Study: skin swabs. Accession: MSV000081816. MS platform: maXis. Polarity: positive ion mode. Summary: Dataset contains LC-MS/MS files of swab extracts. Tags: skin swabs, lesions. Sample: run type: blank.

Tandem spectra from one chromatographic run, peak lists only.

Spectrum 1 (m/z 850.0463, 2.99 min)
807.9926 (100), 583.9761 (29), 675.9815 (27), 355.9601 (27), 474.3115 (25), 850.0541 (23), 197.0291 (23), 173.9919 (15), 649.0333 (15), 717.8138 (15)

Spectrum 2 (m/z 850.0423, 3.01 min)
808.0068 (100), 228.1123 (22), 723.9922 (22), 310.1675 (21), 419.9563 (19), 453.8348 (17), 775.9365 (17), 430.8967 (17), 675.9781 (17), 291.8599 (15)

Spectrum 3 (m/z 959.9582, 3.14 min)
959.9649 (100), 120.9856 (25), 847.6677 (25), 602.7723 (21), 919.8641 (18), 312.0714 (17), 208.0974 (16), 571.6628 (13), 500.9103 (13), 601.9409 (12)

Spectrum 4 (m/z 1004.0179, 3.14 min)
943.9901 (100), 945.0256 (20), 730.6237 (16), 716.7435 (16), 752.7852 (16), 228.1549 (14), 289.1772 (13), 952.8442 (13), 187.1128 (12), 318.9931 (12)

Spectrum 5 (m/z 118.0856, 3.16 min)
118.0845 (100), 118.1278 (14)

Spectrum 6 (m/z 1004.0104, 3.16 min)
943.9873 (100), 945.0102 (30), 944.9801 (27), 443.8819 (17), 864.8780 (16), 317.1333 (15), 577.7209 (12), 785.6548 (9), 902.5792 (8), 942.7703 (7)

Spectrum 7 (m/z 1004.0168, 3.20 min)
944.0023 (100), 872.0173 (28), 552.8792 (24), 946.0541 (22), 189.0015 (19), 944.9750 (19), 832.2950 (19), 894.8394 (16), 393.1700 (16), 909.7934 (16)

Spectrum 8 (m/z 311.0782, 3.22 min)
311.0814 (100), 218.0269 (46), 85.0991 (27), 237.0433 (15), 217.8638 (13), 271.9296 (12), 220.9663 (5), 309.2909 (4), 170.1520 (4)

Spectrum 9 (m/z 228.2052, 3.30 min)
228.2064 (100), 183.1488 (90), 156.1335 (35), 186.9610 (31), 184.1496 (26)

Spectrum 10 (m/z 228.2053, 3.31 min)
183.1510 (100), 228.2064 (42), 156.1383 (36), 198.1337 (25), 184.1626 (20), 204.9612 (18), 183.8896 (10)

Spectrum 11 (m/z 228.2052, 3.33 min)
183.1463 (100), 228.2082 (91), 89.9396 (39), 145.9249 (39), 159.9764 (32), 212.0006 (31), 101.9645 (29), 184.1510 (25), 84.9620 (24), 116.9646 (23)

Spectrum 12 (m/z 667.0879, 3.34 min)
622.0339 (100), 287.9543 (18), 369.1695 (16), 308.2693 (15), 480.0068 (13), 211.0981 (13), 393.9738 (13), 245.9401 (13), 324.0257 (11), 622.8997 (10)

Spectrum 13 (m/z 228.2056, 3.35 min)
183.1471 (100), 228.2079 (62), 184.1490 (28), 169.0565 (25), 143.9616 (19), 186.9855 (17), 183.2297 (8)

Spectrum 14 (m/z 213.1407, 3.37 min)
125.9935 (100), 195.0096 (96), 191.9606 (86), 143.9971 (73), 90.8983 (66), 131.0425 (66), 147.9887 (25)

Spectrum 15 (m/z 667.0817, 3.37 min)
622.0336 (100), 507.6703 (20), 407.8489 (17), 625.0028 (16), 608.6973 (13), 622.1302 (12), 349.9660 (12), 349.0207 (12), 383.1193 (12), 436.9902 (10)

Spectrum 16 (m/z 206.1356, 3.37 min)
206.1390 (100), 189.1233 (11), 188.1288 (9), 102.0514 (8), 163.9419 (7), 186.1130 (6), 170.1134 (5), 178.1228 (4)

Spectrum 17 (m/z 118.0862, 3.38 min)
118.0850 (100), 90.9470 (8)

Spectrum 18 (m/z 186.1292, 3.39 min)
163.1152 (100), 186.1293 (60), 181.1292 (16), 141.0872 (13), 127.0956 (12), 163.9390 (11), 164.1245 (9), 140.0685 (6), 161.1014 (5)

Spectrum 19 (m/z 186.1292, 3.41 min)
186.1290 (100), 163.1146 (56), 127.0939 (34), 181.1269 (21), 164.1168 (15), 162.0986 (15), 145.9257 (14), 75.0297 (12), 162.0089 (9)

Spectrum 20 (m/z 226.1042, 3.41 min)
159.0646 (100)

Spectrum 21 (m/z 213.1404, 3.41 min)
213.1400 (100), 143.9946 (20), 131.9328 (17), 145.0524 (16), 111.0413 (12), 172.9532 (10), 132.0885 (9)

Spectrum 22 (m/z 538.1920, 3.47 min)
333.0623 (100), 334.0605 (13), 228.1224 (10), 228.1475 (4), 333.0236 (4), 368.0453 (4), 519.0300 (4), 229.1247 (4), 377.1743 (3)

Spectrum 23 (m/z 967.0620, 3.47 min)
922.0117 (100), 923.0169 (26), 333.0594 (25), 349.0288 (17), 789.9942 (14), 692.0325 (11), 532.1363 (11), 453.9424 (10), 681.0935 (10), 677.9958 (9)

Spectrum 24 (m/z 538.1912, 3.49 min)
333.0678 (100), 334.0981 (17), 513.0670 (14), 334.0638 (11), 262.0536 (11), 331.0332 (11), 479.6851 (10), 419.1259 (8), 442.8293 (7), 389.0469 (7)

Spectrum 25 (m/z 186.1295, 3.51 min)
186.1315 (100), 163.1146 (88), 145.1059 (42), 164.1178 (25), 163.9431 (23), 145.1282 (15), 127.1058 (15), 127.0906 (10), 143.9920 (10), 146.1101 (9)

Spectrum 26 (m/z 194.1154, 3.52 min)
194.1189 (100), 135.0427 (34), 159.0115 (5)

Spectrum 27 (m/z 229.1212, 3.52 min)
142.9905 (100), 186.9234 (68), 186.9506 (54), 178.1315 (16)

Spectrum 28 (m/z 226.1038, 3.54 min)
226.1050 (100), 186.9754 (34), 160.9823 (10)

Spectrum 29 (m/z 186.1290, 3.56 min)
163.1145 (100), 186.1310 (94), 145.1056 (55), 164.1176 (13), 75.0260 (12), 181.1304 (12), 164.0812 (10), 139.0784 (9), 127.0983 (9), 170.2168 (4)

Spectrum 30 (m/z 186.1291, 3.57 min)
163.1162 (100), 186.1323 (80), 181.1250 (19), 164.1278 (10), 145.1037 (10), 169.1273 (10), 164.1127 (8), 162.0108 (7), 99.0627 (6), 144.0118 (5)

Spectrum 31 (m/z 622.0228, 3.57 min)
622.0295 (100), 540.0054 (10), 433.9219 (7), 309.9449 (7), 356.1667 (6), 361.9995 (6), 329.9689 (5), 455.9928 (5), 374.9654 (4), 371.9606 (4)

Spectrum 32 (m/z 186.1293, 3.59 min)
163.1153 (100), 164.1138 (26), 127.0927 (22), 145.1065 (19), 75.0264 (10), 135.0854 (9), 163.9400 (8), 181.1280 (8), 182.1303 (7), 163.0573 (6)

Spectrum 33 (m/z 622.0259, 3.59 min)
622.0285 (100), 291.9586 (10), 291.9879 (9), 243.9348 (8), 396.9755 (8), 421.7719 (8), 539.9863 (8), 535.5923 (7), 577.0904 (7), 248.1024 (7)

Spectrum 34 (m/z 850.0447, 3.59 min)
807.9965 (100), 850.0574 (75), 809.0310 (68), 751.9672 (42), 428.7945 (30), 789.9182 (30), 698.5786 (29), 411.9377 (27), 166.0267 (27), 532.0794 (26)

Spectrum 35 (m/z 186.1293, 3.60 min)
163.1155 (100), 145.1024 (43), 146.1057 (15), 164.1207 (13), 96.9945 (8), 127.0982 (8), 158.1151 (8), 161.9625 (7), 163.9825 (6), 129.0731 (6)

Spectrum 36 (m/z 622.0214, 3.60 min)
622.0287 (100), 540.0018 (11), 522.7450 (11), 413.9801 (10), 170.9645 (9), 225.9424 (9), 228.9100 (8), 375.9497 (8), 226.1114 (8), 142.0643 (7)

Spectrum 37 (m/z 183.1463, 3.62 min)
141.9578 (100), 156.1390 (54), 113.9627 (42), 160.9803 (26), 137.9599 (21), 131.9758 (19), 159.9760 (18)

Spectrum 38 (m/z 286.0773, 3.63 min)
167.1404 (100), 235.0079 (84), 226.1031 (74), 228.1123 (61), 165.1949 (24), 245.7535 (13)

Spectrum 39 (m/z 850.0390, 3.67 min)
808.0031 (100), 228.1239 (65), 850.0491 (63), 254.9644 (34), 384.1778 (30), 674.0289 (30), 407.8534 (27), 240.1051 (27), 231.1226 (26), 390.7900 (24)

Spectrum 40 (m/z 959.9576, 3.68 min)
959.9570 (100), 946.6744 (38), 107.0507 (20), 207.1226 (18), 608.9923 (16), 865.4387 (16), 307.0837 (16), 571.7570 (15), 824.8463 (15), 621.3107 (15)

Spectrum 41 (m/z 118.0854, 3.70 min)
118.0860 (100), 96.9965 (18), 76.9269 (16)

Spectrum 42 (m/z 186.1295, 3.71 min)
163.1160 (100), 145.1040 (31), 186.1300 (29), 159.1250 (9), 114.9723 (9), 168.0179 (8), 127.0924 (8), 164.1219 (6)

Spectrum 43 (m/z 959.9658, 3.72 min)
959.9799 (100), 820.5450 (32), 383.1591 (31), 797.9145 (30), 794.2308 (28), 801.6860 (26), 925.1451 (26), 777.5740 (24), 143.0526 (22), 761.8818 (21)

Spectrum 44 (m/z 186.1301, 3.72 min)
163.1164 (100), 186.1278 (84), 127.0973 (30), 164.1194 (25), 145.0998 (19), 125.9937 (16), 181.1260 (14), 128.0948 (14), 168.1131 (13), 103.0592 (12)

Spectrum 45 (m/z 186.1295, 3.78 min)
186.1311 (100), 163.1161 (93), 145.1027 (43), 181.1270 (23), 164.1159 (15), 127.0945 (15), 117.0763 (9), 182.1275 (9), 139.1087 (7), 163.9596 (7)

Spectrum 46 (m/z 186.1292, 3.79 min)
163.1163 (100), 186.1294 (60), 145.1063 (33), 127.0954 (23), 164.1140 (22), 158.1192 (16), 151.0376 (12), 168.0949 (7), 167.1039 (7), 143.9589 (7)

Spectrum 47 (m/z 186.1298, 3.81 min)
163.1151 (100), 186.1307 (87), 145.0991 (24), 181.1245 (20), 163.9483 (14), 145.9308 (9), 107.0513 (8), 182.1281 (8), 146.1037 (6)

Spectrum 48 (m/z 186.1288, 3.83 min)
163.1166 (100), 186.1316 (74), 181.1242 (55), 164.1161 (31), 127.0923 (27), 128.0964 (13), 83.0887 (11), 99.0627 (11), 141.0863 (11), 145.1010 (9)

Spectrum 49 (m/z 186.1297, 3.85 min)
186.1293 (100), 163.1132 (94), 128.0984 (29), 164.1166 (24), 181.1249 (21), 145.1033 (19), 158.1445 (14), 85.0516 (14), 127.0943 (10), 127.1343 (5)

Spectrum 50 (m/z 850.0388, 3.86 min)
808.0040 (100), 228.1211 (90), 846.2076 (39), 569.6093 (28), 339.9788 (27), 306.7634 (25), 208.0901 (24), 454.2560 (23), 354.1410 (21), 677.9711 (21)

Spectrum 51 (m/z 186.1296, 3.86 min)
163.1147 (100), 186.1281 (84), 145.1024 (41), 141.0908 (12), 163.1464 (11), 99.0622 (10), 128.1000 (9), 144.0769 (9), 117.0744 (9), 164.1241 (9)

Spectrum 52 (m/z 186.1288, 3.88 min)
163.1134 (100), 186.1276 (49), 164.1165 (32), 127.0966 (28), 181.1226 (16), 145.1149 (15), 176.0256 (9), 163.1683 (8), 146.1064 (6), 113.0237 (6)

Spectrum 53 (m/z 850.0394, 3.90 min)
807.9897 (100), 808.9984 (17), 563.8779 (16), 237.9511 (15), 229.1208 (15), 389.1709 (13), 654.3539 (12), 104.0519 (12), 816.7265 (11), 537.1332 (10)

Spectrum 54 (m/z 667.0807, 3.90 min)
622.0303 (100), 228.1241 (14), 286.0713 (12), 432.2519 (11), 623.0410 (10), 307.9948 (9), 255.9379 (9), 327.1196 (9), 274.9358 (8), 559.0812 (8)

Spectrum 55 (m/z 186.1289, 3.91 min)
186.1281 (100), 145.1063 (85), 163.1142 (83), 181.1243 (30), 127.0939 (20), 181.1462 (13), 77.9990 (13), 97.0456 (12), 141.0972 (10), 148.0822 (10)

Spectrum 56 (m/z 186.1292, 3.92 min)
163.1181 (100), 145.1070 (43), 181.1308 (18), 142.9707 (10), 127.0755 (7), 145.1440 (7), 163.1469 (7), 127.0940 (7), 164.1160 (7), 164.1519 (7)

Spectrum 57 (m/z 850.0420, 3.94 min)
807.9976 (100), 850.0497 (80), 228.1296 (66), 809.0005 (54), 318.1490 (45), 821.8359 (44), 653.0190 (39), 417.0595 (29), 377.0868 (27), 306.1400 (26)

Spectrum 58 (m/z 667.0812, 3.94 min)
622.0273 (100), 420.8333 (31), 623.0562 (31), 631.1224 (21), 196.1010 (20), 631.9056 (20), 664.1617 (20), 486.2767 (19), 458.9654 (18), 455.9857 (16)

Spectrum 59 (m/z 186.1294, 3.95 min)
163.1138 (100), 186.1312 (90), 145.1015 (38), 164.1158 (37), 181.1273 (17), 128.0918 (13), 163.9677 (12), 97.0319 (12), 127.0921 (12), 97.0474 (9)

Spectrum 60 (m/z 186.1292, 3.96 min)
163.1152 (100), 186.1312 (69), 181.1217 (38), 127.0944 (27), 146.1020 (14), 145.1054 (11), 147.0932 (11), 97.0472 (9), 164.1177 (9), 157.1405 (8)
